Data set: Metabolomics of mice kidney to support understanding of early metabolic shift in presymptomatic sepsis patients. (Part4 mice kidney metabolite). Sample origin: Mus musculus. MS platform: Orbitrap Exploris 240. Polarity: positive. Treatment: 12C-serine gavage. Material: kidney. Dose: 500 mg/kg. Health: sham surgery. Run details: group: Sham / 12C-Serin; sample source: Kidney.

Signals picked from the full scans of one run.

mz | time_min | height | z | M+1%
714.918 | 7.29 | 1.2e6 | 2 | 50
715.169 | 7.29 | 9.4e5 | - | -
854.478 | 7.29 | 9.1e5 | - | -
737.441 | 7.29 | 8.6e5 | - | -
776.255 | 7.29 | 6.2e5 | - | -
714.666 | 7.29 | 5.9e5 | - | -
769.130 | 7.29 | 5.2e5 | - | -
737.391 | 7.29 | 4.8e5 | - | -
685.087 | 7.29 | 4.3e5 | - | -
123.117 | 7.29 | 4.2e5 | - | -
776.307 | 7.29 | 4.2e5 | - | -
210.110 | 7.29 | 3.8e5 | - | -
776.360 | 7.29 | 3.6e5 | - | -
684.943 | 7.29 | 3.4e5 | - | -
819.434 | 7.29 | 3.1e5 | - | -
809.711 | 7.29 | 3.1e5 | - | -
776.198 | 7.30 | 8.1e5 | - | -
819.268 | 7.30 | 7.0e5 | - | -
195.138 | 7.30 | 3.5e5 | - | -
867.515 | 7.30 | 3.2e5 | - | -
213.149 | 7.30 | 2.6e5 | - | -
776.146 | 7.31 | 4.6e5 | - | -
776.095 | 7.31 | 3.8e5 | - | -
867.399 | 7.31 | 3.4e5 | - | -
239.149 | 7.31 | 2.0e5 | - | -
101.096 | 7.32 | 1.4e6 | - | -
155.107 | 7.32 | 9.9e5 | - | -
443.323 | 7.32 | 9.6e5 | - | -
804.206 | 7.32 | 7.4e5 | - | -
804.458 | 7.32 | 6.4e5 | - | -
185.116 | 7.32 | 5.7e5 | - | -
195.099 | 7.32 | 5.4e5 | - | -
83.085 | 7.32 | 5.2e5 | - | -
173.117 | 7.32 | 4.2e5 | - | -
154.123 | 7.32 | 3.4e5 | - | -
358.270 | 7.33 | 1.1e6 | - | -
380.252 | 7.33 | 4.4e5 | - | -
776.411 | 7.35 | 4.3e5 | - | -
569.983 | 7.36 | 1.5e6 | 3 | 115
198.149 | 7.36 | 1.3e6 | - | -
177.127 | 7.37 | 6.3e5 | - | -
894.461 | 7.37 | 5.5e5 | - | -
186.149 | 7.37 | 3.9e5 | - | -
89.071 | 7.38 | 1.1e6 | - | -
854.147 | 7.38 | 9.6e5 | - | -
894.291 | 7.38 | 6.3e5 | - | -
207.159 | 7.39 | 1.2e6 | - | -
183.138 | 7.39 | 1.2e6 | - | -
222.146 | 7.39 | 1.0e6 | - | -
201.148 | 7.39 | 6.2e5 | - | -
856.946 | 7.39 | 5.4e5 | - | -
151.096 | 7.39 | 4.9e5 | - | -
856.822 | 7.39 | 3.8e5 | - | -
95.085 | 7.40 | 9.0e5 | - | -
334.178 | 7.40 | 7.1e5 | - | -
225.043 | 7.40 | 6.6e5 | - | -
761.842 | 7.40 | 5.4e5 | - | -
636.694 | 7.41 | 1.4e6 | 3 | 111
903.510 | 7.41 | 1.0e6 | - | -
857.075 | 7.41 | 5.8e5 | - | -
761.620 | 7.41 | 5.0e5 | - | -
903.758 | 7.42 | 6.0e5 | - | -
355.137 | 7.44 | 1.1e6 | - | -
812.961 | 7.44 | 1.1e6 | - | -
625.340 | 7.44 | 8.3e5 | 3 | 91
778.071 | 7.44 | 7.7e5 | - | -
875.085 | 7.44 | 6.2e5 | - | -
761.734 | 7.44 | 5.6e5 | - | -
778.185 | 7.45 | 1.3e6 | - | -
814.943 | 7.45 | 9.5e5 | - | -
778.295 | 7.45 | 6.2e5 | - | -
700.366 | 7.45 | 6.1e5 | - | -
728.407 | 7.46 | 1.4e6 | - | -
814.691 | 7.46 | 9.2e5 | - | -
652.353 | 7.46 | 6.2e5 | - | -
784.876 | 7.46 | 4.2e5 | - | -
309.227 | 7.47 | 1.8e6 | - | -
748.623 | 7.48 | 8.5e5 | - | -
964.044 | 7.49 | 1.5e6 | - | -
775.834 | 7.49 | 1.5e6 | - | -
781.619 | 7.49 | 1.3e6 | - | -
775.033 | 7.49 | 1.2e6 | - | -
550.885 | 7.49 | 1.1e6 | - | -
782.220 | 7.49 | 7.5e5 | - | -
786.818 | 7.49 | 5.2e5 | - | -
167.107 | 7.49 | 3.8e5 | - | -
703.635 | 7.50 | 1.6e6 | - | -
703.886 | 7.50 | 1.2e6 | - | -
212.165 | 7.56 | 1.5e6 | - | -
158.027 | 7.57 | 1.5e6 | - | -
236.072 | 7.57 | 1.2e6 | - | -
268.188 | 7.58 | 9.8e5 | - | -
880.846 | 7.59 | 3.7e5 | - | -
799.231 | 7.60 | 1.5e6 | - | -
799.141 | 7.60 | 1.3e6 | - | -
732.462 | 7.60 | 1.2e6 | - | -
798.684 | 7.60 | 1.2e6 | - | -
879.053 | 7.60 | 9.5e5 | - | -
207.138 | 7.60 | 8.7e5 | - | -
732.799 | 7.60 | 7.0e5 | - | -
